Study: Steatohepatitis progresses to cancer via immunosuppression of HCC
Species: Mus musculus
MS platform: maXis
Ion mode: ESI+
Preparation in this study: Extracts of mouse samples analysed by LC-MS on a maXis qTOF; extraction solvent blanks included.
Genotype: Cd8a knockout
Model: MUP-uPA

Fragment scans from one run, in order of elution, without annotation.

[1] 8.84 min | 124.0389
  80.046 2.3%
  124.039 100.0%

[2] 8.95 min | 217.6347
  81.069 16.6%
  93.069 11.6%
  112.993 9.3%
  119.084 11.3%
  131.002 44.6%
  137.135 11.3%
  149.013 96.5%
  167.022 32.3%
  197.120 72.6%
  206.127 100.0%

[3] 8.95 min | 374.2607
  95.084 4.2%
  131.003 8.2%
  149.014 6.6%
  206.125 8.9%
  246.233 4.0%
  263.238 9.4%
  319.200 7.1%
  337.206 18.4%
  338.208 4.7%
  374.259 100.0%

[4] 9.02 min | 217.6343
  81.068 24.0%
  95.080 17.4%
  107.087 10.8%
  109.106 10.2%
  131.001 100.0%
  149.012 66.3%
  167.024 18.8%
  182.164 9.9%
  197.119 60.8%
  206.126 85.9%

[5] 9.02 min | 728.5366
  243.144 4.7%
  337.208 4.6%
  374.259 31.6%
  374.763 20.2%
  375.264 6.0%
  377.267 100.0%
  378.270 20.8%
  551.397 14.2%
  551.898 14.4%
  552.398 4.7%

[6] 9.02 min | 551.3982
  131.002 9.4%
  197.123 7.1%
  206.125 10.2%
  243.144 14.4%
  319.195 6.4%
  337.206 27.8%
  374.259 100.0%
  374.762 52.5%
  375.260 11.3%
  549.377 13.5%

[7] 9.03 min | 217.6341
  81.067 14.3%
  109.100 13.4%
  121.104 11.0%
  131.000 78.5%
  135.119 9.7%
  149.012 76.6%
  167.021 32.6%
  197.121 100.0%
  206.125 98.6%
  215.132 17.8%

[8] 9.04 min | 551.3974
  112.028 11.7%
  149.015 8.4%
  197.125 14.5%
  243.142 15.1%
  337.205 17.4%
  374.259 100.0%
  374.764 34.6%
  375.266 14.9%
  549.380 12.4%
  551.390 8.3%

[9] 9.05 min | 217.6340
  81.068 7.8%
  83.083 6.7%
  95.085 10.1%
  109.100 6.6%
  131.002 36.6%
  149.013 58.0%
  167.025 17.4%
  197.120 77.9%
  206.126 100.0%
  215.132 7.1%

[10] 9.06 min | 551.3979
  131.000 5.1%
  197.120 8.4%
  243.143 7.8%
  319.194 8.0%
  337.209 17.1%
  374.259 100.0%
  374.760 51.5%
  375.261 11.6%
  549.376 8.6%
  551.394 8.6%

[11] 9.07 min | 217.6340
  81.067 13.9%
  95.085 12.2%
  123.117 9.1%
  131.001 38.7%
  135.114 6.1%
  149.014 55.3%
  167.024 20.6%
  197.121 91.0%
  206.126 100.0%
  207.127 8.8%

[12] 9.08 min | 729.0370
  243.144 3.9%
  337.207 7.9%
  374.259 40.7%
  374.761 17.3%
  375.261 5.4%
  377.267 100.0%
  378.270 20.0%
  551.398 22.1%
  551.899 15.4%
  552.401 6.0%

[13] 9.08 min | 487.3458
  93.069 4.1%
  132.100 5.0%
  133.102 6.1%
  248.147 4.2%
  262.154 4.5%
  319.225 4.3%
  469.333 4.2%
  484.307 4.3%
  485.324 70.1%
  487.349 100.0%

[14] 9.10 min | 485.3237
  86.094 4.4%
  132.102 15.4%
  152.047 5.6%
  283.177 6.4%
  318.223 5.0%
  482.406 7.2%
  483.294 8.9%
  483.358 5.8%
  483.390 6.3%
  485.324 100.0%

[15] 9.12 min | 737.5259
  263.238 48.8%
  335.166 41.9%
  377.267 32.9%
  378.270 100.0%
  379.274 55.3%
  382.246 49.7%
  383.245 36.3%
  384.244 29.6%
  409.202 32.5%
  560.382 35.5%

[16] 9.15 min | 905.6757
  206.127 8.5%
  319.198 7.9%
  337.208 11.3%
  374.259 100.0%
  374.761 46.9%
  375.259 10.0%
  375.765 5.3%
  551.399 67.9%
  551.900 47.0%
  552.404 17.9%

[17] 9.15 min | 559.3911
  245.226 18.4%
  335.164 23.0%
  383.753 27.3%
  384.246 18.9%
  386.256 25.4%
  409.199 30.2%
  539.383 21.0%
  556.373 29.7%
  557.379 100.0%
  559.398 94.8%

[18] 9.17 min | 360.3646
  84.089 3.8%
  91.054 6.1%
  95.084 6.8%
  268.273 3.3%
  268.301 17.4%
  275.240 3.9%
  317.738 3.7%
  318.185 3.9%
  358.209 8.1%
  360.367 100.0%

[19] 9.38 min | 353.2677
  145.103 5.7%
  175.149 6.0%
  196.135 6.6%
  251.228 6.6%
  298.823 6.0%
  305.149 7.9%
  309.208 6.2%
  351.260 17.2%
  351.287 7.0%
  353.264 100.0%

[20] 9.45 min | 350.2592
  112.029 46.0%
  131.000 21.8%
  149.014 17.3%
  223.053 27.4%
  231.145 42.9%
  313.274 18.0%
  314.274 17.3%
  332.214 13.6%
  348.260 42.6%
  350.260 100.0%

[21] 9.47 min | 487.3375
  134.006 4.5%
  205.087 8.1%
  246.163 5.3%
  262.145 5.6%
  473.364 6.5%
  484.310 8.2%
  484.360 6.7%
  484.414 7.8%
  485.325 68.6%
  487.340 100.0%

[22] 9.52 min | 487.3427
  175.074 6.0%
  350.766 5.8%
  375.252 5.8%
  383.270 4.6%
  469.345 5.1%
  484.311 6.8%
  485.034 4.8%
  485.125 6.0%
  485.325 91.8%
  487.338 100.0%

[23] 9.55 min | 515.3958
  112.028 6.6%
  142.027 42.1%
  223.051 9.2%
  231.145 17.0%
  313.208 5.5%
  331.217 11.2%
  350.260 100.0%
  350.760 35.4%
  387.243 14.7%
  513.354 36.5%

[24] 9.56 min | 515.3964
  112.028 8.8%
  142.027 44.7%
  231.147 18.1%
  331.217 12.9%
  350.259 100.0%
  350.761 35.9%
  351.261 8.3%
  512.352 7.3%
  513.356 50.4%
  515.396 20.5%

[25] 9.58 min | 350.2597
  112.027 21.2%
  131.001 11.4%
  149.012 12.2%
  223.054 18.8%
  231.146 11.3%
  313.206 35.4%
  313.277 21.4%
  331.215 35.8%
  331.281 12.7%
  350.259 100.0%

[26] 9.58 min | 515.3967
  142.026 83.2%
  223.051 14.3%
  231.141 14.7%
  331.218 22.9%
  350.260 100.0%
  350.761 41.7%
  351.264 18.5%
  512.392 9.6%
  513.356 81.2%
  515.390 41.6%

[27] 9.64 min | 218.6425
  79.054 13.2%
  81.066 17.9%
  95.084 14.5%
  109.100 18.6%
  121.101 14.9%
  131.003 64.8%
  149.013 100.0%
  167.020 16.6%
  207.133 74.7%
  217.105 70.6%

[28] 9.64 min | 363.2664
  81.068 11.3%
  112.028 19.4%
  130.997 11.5%
  223.054 21.3%
  231.138 17.9%
  313.207 10.0%
  339.221 11.5%
  357.222 9.6%
  361.274 10.0%
  363.269 100.0%

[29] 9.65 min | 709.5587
  353.267 100.0%
  354.269 21.3%
  379.283 78.7%
  380.288 17.4%

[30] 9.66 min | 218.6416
  82.977 15.1%
  97.099 24.0%
  131.001 100.0%
  149.014 43.9%
  149.132 29.5%
  167.021 39.8%
  198.134 19.6%
  207.111 17.7%
  207.134 74.6%
  217.103 95.6%

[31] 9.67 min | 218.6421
  81.068 12.7%
  95.085 11.5%
  100.994 10.6%
  121.114 10.9%
  131.000 50.0%
  135.116 12.7%
  149.012 53.4%
  167.023 22.4%
  207.132 100.0%
  217.104 31.1%

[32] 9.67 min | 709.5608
  353.268 100.0%
  354.270 17.3%
  379.283 79.8%
  380.285 18.9%

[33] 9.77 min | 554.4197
  112.027 10.1%
  223.051 14.1%
  244.152 32.3%
  321.213 10.2%
  339.225 33.1%
  357.236 9.8%
  376.275 100.0%
  376.778 58.7%
  377.285 8.3%
  554.419 29.9%

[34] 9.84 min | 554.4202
  207.134 4.2%
  244.153 14.2%
  321.217 5.6%
  339.224 23.1%
  340.223 3.7%
  357.229 5.2%
  376.275 100.0%
  376.776 34.6%
  377.279 9.8%
  554.423 28.2%

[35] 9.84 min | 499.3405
  140.068 14.4%
  141.068 1.8%
  167.106 2.6%
  205.993 1.8%
  471.338 1.9%
  481.324 2.2%
  496.418 2.2%
  497.289 4.8%
  497.356 4.9%
  499.339 100.0%

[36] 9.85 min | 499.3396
  140.069 15.4%
  157.100 1.2%
  481.346 1.2%
  496.430 1.6%
  496.875 1.3%
  497.282 8.6%
  497.322 2.3%
  497.361 6.1%
  497.428 1.7%
  499.339 100.0%

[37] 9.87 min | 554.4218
  131.004 8.3%
  244.154 22.5%
  321.207 6.2%
  339.224 27.7%
  340.226 8.9%
  357.234 14.4%
  376.275 100.0%
  376.777 50.8%
  377.279 9.1%
  554.417 20.3%

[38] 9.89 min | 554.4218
  223.049 5.3%
  244.152 17.7%
  321.212 12.4%
  339.222 22.5%
  376.275 100.0%
  376.778 36.6%
  377.278 9.2%
  395.253 6.2%
  413.258 4.1%
  554.418 21.7%

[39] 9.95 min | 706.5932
  184.075 42.3%
  349.270 24.7%
  350.303 100.0%
  351.307 15.9%
  376.269 4.5%
  379.282 53.6%
  380.285 17.0%
  703.457 7.3%
  703.571 10.4%
  704.585 5.4%

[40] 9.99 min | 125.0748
  84.081 81.8%
  107.053 100.0%
  116.971 90.9%

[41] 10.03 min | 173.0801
  107.946 9.3%
  113.072 7.8%
  130.057 9.3%
  130.971 7.8%
  131.948 7.0%
  134.078 9.3%
  151.940 8.9%
  173.078 100.0%

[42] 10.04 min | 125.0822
  84.960 11.8%
  95.056 8.6%
  125.081 100.0%

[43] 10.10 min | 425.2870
  165.091 29.2%
  189.086 2.2%
  205.128 3.2%
  209.119 2.2%
  231.143 4.0%
  245.150 2.2%
  317.247 3.4%
  363.339 2.5%
  387.341 2.2%
  425.290 100.0%

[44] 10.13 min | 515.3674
  143.069 6.5%
  207.103 6.1%
  279.234 5.7%
  337.255 6.7%
  462.272 5.8%
  480.262 5.8%
  497.357 9.8%
  512.337 15.0%
  513.355 59.9%
  515.368 100.0%

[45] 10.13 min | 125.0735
  80.047 44.0%
  115.965 33.6%
  116.971 43.1%
  125.070 100.0%

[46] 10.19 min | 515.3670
  142.028 5.8%
  191.106 7.7%
  227.182 4.7%
  321.243 4.4%
  451.358 4.4%
  499.372 6.2%
  501.354 4.8%
  512.346 10.5%
  513.356 100.0%
  515.371 42.6%

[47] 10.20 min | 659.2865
  147.117 3.2%
  148.004 4.0%
  236.165 3.5%
  332.237 3.3%
  345.208 3.6%
  589.345 3.1%
  655.473 3.6%
  656.438 6.9%
  657.473 14.8%
  659.287 100.0%

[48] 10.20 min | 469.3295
  117.069 7.6%
  187.037 59.8%
  188.080 10.1%
  205.050 8.5%
  205.096 6.2%
  433.370 9.4%
  449.365 6.2%
  467.279 6.8%
  467.309 11.8%
  469.330 100.0%

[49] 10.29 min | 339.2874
  83.087 2.1%
  109.063 2.7%
  133.104 2.5%
  190.986 2.1%
  193.207 2.8%
  259.202 2.3%
  331.224 4.1%
  336.124 2.2%
  337.269 18.5%
  339.287 100.0%

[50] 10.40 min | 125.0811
  102.967 9.5%
  115.961 20.5%
  125.081 100.0%

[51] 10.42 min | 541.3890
  223.066 3.1%
  289.174 2.3%
  290.180 2.8%
  318.215 3.3%
  356.069 2.6%
  373.099 2.6%
  525.397 3.1%
  538.357 6.8%
  539.370 25.9%
  541.387 100.0%

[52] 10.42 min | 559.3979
  95.084 4.9%
  197.081 16.0%
  224.074 4.6%
  227.042 5.5%
  541.385 8.8%
  543.404 4.7%
  556.371 4.7%
  557.381 65.6%
  557.459 16.4%
  559.393 100.0%

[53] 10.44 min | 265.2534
  81.055 29.7%
  84.089 31.1%
  85.100 39.2%
  95.085 29.7%
  97.100 35.1%
  109.101 40.5%
  153.153 48.7%
  165.171 39.2%
  205.121 46.0%
  247.245 100.0%

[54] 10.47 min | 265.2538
  79.055 11.8%
  81.067 9.2%
  95.083 10.3%
  97.102 22.7%
  125.097 9.8%
  135.119 9.8%
  189.052 9.2%
  192.183 8.0%
  247.253 11.2%
  265.256 100.0%

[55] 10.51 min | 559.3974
  357.067 5.3%
  373.096 5.7%
  540.377 6.1%
  543.410 7.0%
  544.401 6.8%
  556.374 10.6%
  556.449 11.4%
  557.381 56.1%
  557.446 19.6%
  559.398 100.0%

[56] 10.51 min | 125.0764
  84.054 100.0%
  115.952 61.3%

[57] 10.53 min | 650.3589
  213.129 19.3%
  468.792 22.0%
  633.463 15.5%
  647.474 56.8%
  648.330 18.8%
  648.407 16.1%
  648.441 27.4%
  648.490 51.2%
  648.583 16.4%
  650.364 100.0%

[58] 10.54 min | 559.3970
  126.023 5.7%
  203.072 4.0%
  279.235 4.4%
  543.402 5.2%
  556.363 6.9%
  556.405 4.2%
  557.305 4.1%
  557.382 49.5%
  557.452 15.9%
  559.397 100.0%

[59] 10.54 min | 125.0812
  84.956 75.0%
  107.058 71.9%
  108.047 100.0%

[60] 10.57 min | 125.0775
  124.039 100.0%
  124.086 96.6%
  125.044 25.6%
  125.080 26.0%

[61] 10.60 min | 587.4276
  245.154 3.1%
  279.228 7.3%
  305.250 4.1%
  568.412 3.1%
  569.413 3.6%
  584.402 11.3%
  585.288 4.4%
  585.416 48.1%
  585.483 7.5%
  587.427 100.0%

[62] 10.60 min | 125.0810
  78.035 47.8%
  84.056 53.7%
  84.959 100.0%
  96.045 40.3%
  102.954 37.3%
  115.964 56.7%

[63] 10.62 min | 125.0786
  79.038 14.6%
  84.959 12.4%
  125.082 100.0%

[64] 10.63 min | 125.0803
  83.049 16.9%
  83.058 21.5%
  84.043 20.0%
  96.043 36.9%
  117.956 10.8%
  118.967 20.0%
  125.081 100.0%

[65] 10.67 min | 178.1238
  107.919 5.0%
  119.050 17.1%
  134.031 6.2%
  134.095 3.4%
  137.923 5.7%
  155.935 3.4%
  162.076 4.8%
  178.125 100.0%

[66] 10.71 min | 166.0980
  90.024 56.6%
  102.971 52.8%
  120.080 68.0%
  123.114 49.1%
  124.084 92.5%
  125.091 54.7%
  125.986 100.0%
  138.086 58.5%
  150.061 49.1%
  162.004 41.5%

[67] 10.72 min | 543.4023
  299.208 4.5%
  318.214 13.4%
  320.234 9.6%
  389.332 5.7%
  482.904 5.6%
  525.407 4.7%
  529.420 5.7%
  540.376 29.3%
  541.385 100.0%
  543.402 99.8%

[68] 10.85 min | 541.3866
  179.103 4.6%
  191.104 4.8%
  318.212 4.4%
  415.368 5.2%
  431.337 4.7%
  525.390 9.5%
  538.367 5.0%
  538.527 5.0%
  539.370 55.7%
  541.385 100.0%

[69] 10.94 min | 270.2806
  149.008 44.2%
  189.171 100.0%
  205.132 51.1%
  254.254 62.8%
  268.254 44.2%

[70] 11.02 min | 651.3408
  126.056 31.9%
  138.057 40.6%
  186.076 33.6%
  279.002 35.4%
  366.136 100.0%
  422.055 33.2%
  541.466 34.1%
  648.840 48.0%
  649.515 33.2%
  651.336 76.9%

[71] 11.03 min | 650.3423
  264.270 20.6%
  279.005 21.7%
  279.235 17.0%
  523.460 15.3%
  543.478 15.7%
  559.463 18.9%
  647.485 55.9%
  648.422 30.6%
  648.494 34.8%
  650.344 100.0%

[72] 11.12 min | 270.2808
  84.078 13.4%
  95.086 13.4%
  109.098 9.9%
  184.103 13.0%
  187.198 13.4%
  208.031 9.5%
  228.241 12.6%
  243.066 9.9%
  252.280 9.1%
  270.283 100.0%

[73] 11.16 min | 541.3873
  163.076 1.7%
  189.129 1.6%
  247.126 1.5%
  262.159 2.9%
  523.377 1.5%
  526.395 2.0%
  538.514 1.6%
  539.370 4.6%
  539.407 2.6%
  541.386 100.0%

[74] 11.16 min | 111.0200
  78.997 8.0%
  79.996 21.8%
  88.004 69.5%
  89.002 15.2%
  94.938 7.6%
  97.008 100.0%
  106.001 6.9%
  106.015 9.7%
  109.017 15.9%
  111.017 10.4%

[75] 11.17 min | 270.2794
  252.159 83.3%
  261.158 100.0%

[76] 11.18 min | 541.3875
  163.076 1.3%
  191.110 2.3%
  233.117 1.5%
  234.119 1.2%
  262.155 4.1%
  318.214 1.9%
  346.254 1.2%
  525.382 1.8%
  539.372 6.9%
  541.387 100.0%

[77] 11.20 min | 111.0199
  88.004 79.0%
  97.006 52.6%
  99.024 64.9%
  100.011 36.8%
  109.018 100.0%

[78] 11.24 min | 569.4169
  247.131 10.1%
  282.288 6.9%
  292.206 7.1%
  318.213 6.9%
  549.369 6.0%
  553.442 5.7%
  555.445 6.9%
  566.395 5.9%
  567.403 60.6%
  569.418 100.0%

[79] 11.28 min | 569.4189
  279.230 3.2%
  291.154 3.2%
  318.223 4.0%
  551.418 3.9%
  553.421 3.6%
  554.436 3.3%
  566.387 4.1%
  567.263 3.0%
  567.406 51.4%
  569.415 100.0%

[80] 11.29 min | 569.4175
  81.068 3.6%
  262.158 3.9%
  264.267 3.3%
  279.237 3.5%
  471.465 2.9%
  551.394 5.3%
  555.402 2.9%
  566.456 5.0%
  567.403 35.3%
  569.416 100.0%

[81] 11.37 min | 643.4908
  223.129 4.0%
  307.185 3.3%
  347.254 5.8%
  625.490 7.8%
  640.380 3.3%
  640.459 9.4%
  640.507 4.2%
  641.412 5.7%
  641.475 100.0%
  643.489 99.8%

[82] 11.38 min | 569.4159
  186.078 4.9%
  204.087 9.5%
  264.272 5.5%
  290.185 5.0%
  300.289 4.1%
  318.215 4.1%
  346.245 5.6%
  551.402 4.4%
  567.399 50.5%
  569.415 100.0%

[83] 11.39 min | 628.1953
  223.069 27.5%
  225.044 39.6%
  285.012 48.7%
  299.062 51.7%
  355.069 87.0%
  359.030 25.5%
  371.102 100.0%
  372.101 35.1%
  373.097 25.9%
  445.118 25.0%

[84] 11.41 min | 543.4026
  107.083 2.4%
  159.128 2.8%
  234.090 9.3%
  262.147 2.3%
  402.695 2.9%
  468.512 3.5%
  529.426 2.8%
  540.373 3.5%
  541.386 70.2%
  543.402 100.0%

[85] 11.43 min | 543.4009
  171.122 3.0%
  234.084 4.7%
  244.145 2.9%
  262.156 2.9%
  523.446 3.1%
  527.427 3.6%
  540.359 4.4%
  540.391 7.7%
  541.390 64.4%
  543.402 100.0%

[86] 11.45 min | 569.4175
  126.053 5.7%
  160.099 5.8%
  186.079 8.6%
  219.139 8.2%
  300.287 9.7%
  318.217 6.1%
  548.547 6.5%
  551.400 9.2%
  567.400 40.2%
  569.417 100.0%

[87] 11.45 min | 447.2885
  81.074 7.4%
  125.059 9.9%
  127.085 7.9%
  135.118 10.8%
  161.131 7.4%
  187.037 51.7%
  427.358 9.0%
  431.343 7.9%
  445.239 8.5%
  447.286 100.0%

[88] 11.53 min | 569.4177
  93.008 4.0%
  95.085 5.0%
  237.142 4.8%
  264.268 5.6%
  282.284 5.1%
  313.261 3.6%
  548.542 12.0%
  567.356 6.1%
  567.397 39.6%
  569.417 100.0%

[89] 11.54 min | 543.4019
  79.054 4.0%
  234.090 10.4%
  234.123 3.8%
  265.187 4.4%
  465.379 4.0%
  540.371 3.8%
  540.535 4.3%
  541.251 4.5%
  541.380 57.0%
  543.404 100.0%

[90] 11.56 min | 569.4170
  264.272 5.0%
  318.218 5.8%
  548.447 5.3%
  548.555 4.0%
  549.516 5.0%
  566.339 4.7%
  566.456 6.3%
  567.399 19.5%
  567.437 11.7%
  569.419 100.0%

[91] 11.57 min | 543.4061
  101.068 4.9%
  231.281 4.4%
  234.086 4.8%
  263.163 3.9%
  319.226 3.8%
  527.412 4.5%
  540.365 3.5%
  541.316 5.9%
  541.386 33.1%
  543.402 100.0%

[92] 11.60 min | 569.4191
  121.099 3.8%
  161.064 5.1%
  163.072 6.3%
  175.153 4.2%
  189.090 3.3%
  191.117 5.4%
  282.280 4.3%
  317.273 3.4%
  567.398 18.3%
  569.419 100.0%

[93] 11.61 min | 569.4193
  81.067 4.9%
  183.121 5.2%
  190.140 5.0%
  252.264 4.3%
  261.156 5.2%
  265.275 4.8%
  554.425 3.5%
  567.401 29.2%
  567.464 6.0%
  569.416 100.0%

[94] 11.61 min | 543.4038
  81.069 7.8%
  234.087 4.8%
  235.096 4.8%
  262.156 3.8%
  263.165 3.8%
  413.309 3.8%
  516.716 4.0%
  540.403 4.5%
  541.387 39.7%
  543.403 100.0%

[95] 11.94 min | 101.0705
  98.008 5.6%
  101.070 100.0%

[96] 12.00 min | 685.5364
  108.087 5.3%
  233.181 5.4%
  245.155 4.8%
  247.837 4.4%
  291.192 4.6%
  467.313 4.4%
  682.470 4.4%
  682.533 6.0%
  683.522 33.1%
  685.533 100.0%

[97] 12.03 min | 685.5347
  87.043 3.2%
  99.081 3.2%
  108.086 2.9%
  137.105 5.6%
  331.263 5.2%
  345.244 2.9%
  649.043 2.8%
  682.533 4.2%
  683.520 35.2%
  685.539 100.0%

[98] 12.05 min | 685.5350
  115.073 3.8%
  117.089 3.3%
  173.136 2.5%
  175.136 3.5%
  195.144 2.7%
  253.823 2.9%
  331.269 5.5%
  647.482 4.3%
  683.517 23.8%
  685.536 100.0%

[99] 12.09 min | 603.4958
  279.230 47.6%
  307.264 28.1%
  324.204 30.2%
  585.490 62.5%
  586.484 36.9%
  587.500 32.3%
  600.461 79.0%
  601.419 82.3%
  601.482 100.0%
  603.492 69.8%

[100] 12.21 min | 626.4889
  115.086 21.8%
  318.214 15.9%
  344.234 11.9%
  346.255 10.9%
  365.319 12.5%
  383.328 29.0%
  607.492 10.0%
  623.464 100.0%
  624.468 46.0%
  626.482 71.8%

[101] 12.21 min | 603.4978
  279.237 38.5%
  307.264 39.3%
  324.205 35.9%
  487.379 23.7%
  585.491 91.0%
  587.500 47.3%
  600.468 49.8%
  601.428 42.2%
  601.481 100.0%
  603.492 84.4%

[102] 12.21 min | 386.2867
  106.064 100.0%
  107.070 6.0%
  148.814 6.8%
  165.022 9.0%
  177.132 6.8%
  287.131 8.4%
  339.259 5.7%
  380.226 9.2%
  384.150 6.0%
  384.311 6.0%

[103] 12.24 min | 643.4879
  133.094 7.2%
  199.154 9.2%
  603.424 13.1%
  604.443 12.8%
  625.478 11.7%
  640.384 7.9%
  640.462 14.0%
  641.324 8.1%
  641.473 95.7%
  643.489 100.0%

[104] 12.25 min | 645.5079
  245.225 8.5%
  254.964 5.3%
  307.267 5.1%
  317.203 5.6%
  393.243 5.1%
  629.516 5.2%
  642.472 30.6%
  643.425 7.0%
  643.488 99.2%
  645.504 100.0%

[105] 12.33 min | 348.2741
  106.064 100.0%
  107.071 12.6%
  121.101 7.6%
  138.136 7.9%
  176.040 7.9%
  300.177 8.9%
  320.166 8.9%
  325.215 8.9%
  326.680 8.7%
  327.708 7.6%

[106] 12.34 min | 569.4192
  164.927 5.1%
  165.049 4.4%
  180.111 5.2%
  258.156 7.8%
  262.153 9.8%
  263.160 4.8%
  318.224 4.3%
  567.401 9.5%
  567.433 6.3%
  569.419 100.0%

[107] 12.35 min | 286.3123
  125.080 11.6%
  166.096 12.6%
  199.149 11.6%
  215.144 10.6%
  248.905 13.1%
  264.099 10.6%
  279.899 11.6%
  281.899 11.1%
  284.329 15.6%
  286.312 100.0%

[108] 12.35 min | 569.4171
  95.085 3.0%
  165.051 5.1%
  191.103 5.6%
  252.268 3.1%
  262.160 4.6%
  264.274 2.9%
  282.277 3.6%
  566.581 2.9%
  567.408 7.3%
  569.418 100.0%

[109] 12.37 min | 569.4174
  191.106 6.0%
  193.117 3.5%
  234.165 3.1%
  257.233 2.9%
  262.165 5.3%
  263.159 5.1%
  290.184 6.1%
  566.436 3.9%
  567.410 8.7%
  569.418 100.0%

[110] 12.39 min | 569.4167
  191.110 6.1%
  192.113 5.2%
  205.085 3.5%
  258.159 4.5%
  290.187 6.7%
  317.206 3.2%
  347.256 4.2%
  423.816 3.7%
  567.423 13.3%
  569.417 100.0%

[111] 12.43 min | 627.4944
  346.251 6.5%
  607.474 5.4%
  609.483 5.9%
  610.492 3.0%
  624.468 14.7%
  625.480 92.6%
  625.551 10.3%
  627.496 100.0%

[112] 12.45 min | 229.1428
  108.042 5.1%
  114.048 19.4%
  140.072 8.3%
  181.977 9.2%
  188.123 23.0%
  226.132 13.4%
  229.142 100.0%

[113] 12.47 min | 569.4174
  177.059 2.5%
  191.104 5.1%
  247.124 3.3%
  290.186 8.7%
  361.311 2.8%
  503.427 3.0%
  566.389 2.8%
  567.417 5.8%
  567.883 2.8%
  569.420 100.0%

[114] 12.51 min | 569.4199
  191.105 5.2%
  258.163 4.0%
  261.149 3.7%
  291.190 3.8%
  318.219 4.0%
  349.278 3.7%
  549.442 3.4%
  567.395 4.1%
  567.434 7.4%
  569.420 100.0%

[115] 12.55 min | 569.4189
  138.072 3.9%
  151.081 2.5%
  164.923 3.0%
  219.185 2.1%
  261.220 2.6%
  531.445 2.1%
  567.415 3.6%
  567.442 5.2%
  567.496 3.3%
  569.421 100.0%

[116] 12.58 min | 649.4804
  279.243 8.5%
  355.263 6.9%
  420.983 6.3%
  602.491 5.7%
  611.501 7.9%
  635.513 7.3%
  646.520 23.8%
  647.455 27.0%
  647.520 59.4%
  649.483 100.0%

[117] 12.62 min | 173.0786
  109.104 6.8%
  130.062 13.8%
  133.038 3.5%
  134.066 5.6%
  173.078 100.0%

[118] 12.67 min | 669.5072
  202.160 8.0%
  245.149 8.7%
  355.262 11.1%
  363.246 7.7%
  666.491 12.6%
  666.550 10.5%
  666.596 7.1%
  667.433 7.9%
  667.493 28.8%
  669.506 100.0%
